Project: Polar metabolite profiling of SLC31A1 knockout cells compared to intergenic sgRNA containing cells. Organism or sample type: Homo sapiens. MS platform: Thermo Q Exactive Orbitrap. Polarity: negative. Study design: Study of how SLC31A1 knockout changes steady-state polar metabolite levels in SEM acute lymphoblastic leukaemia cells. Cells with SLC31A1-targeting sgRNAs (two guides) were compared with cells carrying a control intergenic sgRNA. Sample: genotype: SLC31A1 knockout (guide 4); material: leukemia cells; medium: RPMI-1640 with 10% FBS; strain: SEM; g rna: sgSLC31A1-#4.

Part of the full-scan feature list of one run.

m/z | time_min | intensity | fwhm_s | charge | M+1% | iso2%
204.999 | 12.68 | 1.9e5 | 22 | - | - | -
230.030 | 12.68 | 1.9e5 | 14 | - | - | -
185.046 | 12.68 | 1.7e5 | 23 | - | - | -
177.004 | 12.70 | 6.6e5 | 12 | - | - | -
217.036 | 12.70 | 5.2e5 | 36 | - | - | -
229.035 | 12.70 | 3.6e5 | 29 | - | - | -
138.986 | 12.70 | 3.2e5 | 52 | - | - | -
397.964 | 12.70 | 2.6e5 | 69 | - | - | -
421.063 | 12.72 | 6.6e5 | 37 | 1 | 16 | -
224.020 | 12.72 | 4.2e5 | 21 | - | - | -
136.040 | 12.72 | 2.8e5 | 28 | - | - | -
381.068 | 12.72 | 2.0e5 | 77 | - | - | -
201.040 | 12.72 | 2.0e5 | 44 | - | - | -
451.073 | 12.72 | 1.9e5 | 36 | - | - | -
275.041 | 12.73 | 1.3e6 | 29 | - | - | -
268.010 | 12.73 | 9.5e5 | 14 | - | - | -
108.004 | 12.73 | 7.7e5 | 19 | 1 | 15 | -
200.986 | 12.73 | 6.7e5 | 47 | - | - | -
416.083 | 12.73 | 2.3e5 | 14 | - | - | -
117.019 | 12.75 | 2.2e6 | 5 | - | - | -
273.062 | 12.75 | 4.6e5 | 19 | - | - | -
180.030 | 12.75 | 4.4e5 | 19 | - | - | -
204.015 | 12.75 | 2.6e5 | 10 | - | - | -
154.047 | 12.75 | 2.5e5 | 42 | - | - | -
153.945 | 12.75 | 2.1e5 | 54 | - | - | -
330.047 | 12.77 | 1.5e6 | 13 | 1 | 13 | -
198.986 | 12.77 | 9.0e5 | 51 | - | - | -
110.991 | 12.77 | 8.1e5 | 50 | - | - | -
226.018 | 12.77 | 2.8e5 | 40 | - | - | -
369.067 | 12.77 | 2.3e5 | 27 | - | - | -
271.046 | 12.77 | 2.1e5 | 44 | - | - | -
154.049 | 12.77 | 1.7e5 | 10 | - | - | -
203.020 | 12.79 | 1.1e6 | 16 | 1 | 10 | -
161.009 | 12.79 | 7.2e5 | 10 | - | - | -
154.996 | 12.79 | 5.3e5 | 38 | - | - | -
135.986 | 12.79 | 4.7e5 | 44 | - | - | -
299.041 | 12.79 | 4.6e5 | 33 | 1 | 15 | -
122.991 | 12.79 | 3.2e5 | 49 | - | - | -
371.062 | 12.79 | 2.2e5 | 16 | - | - | -
331.067 | 12.79 | 2.1e5 | 37 | - | - | -
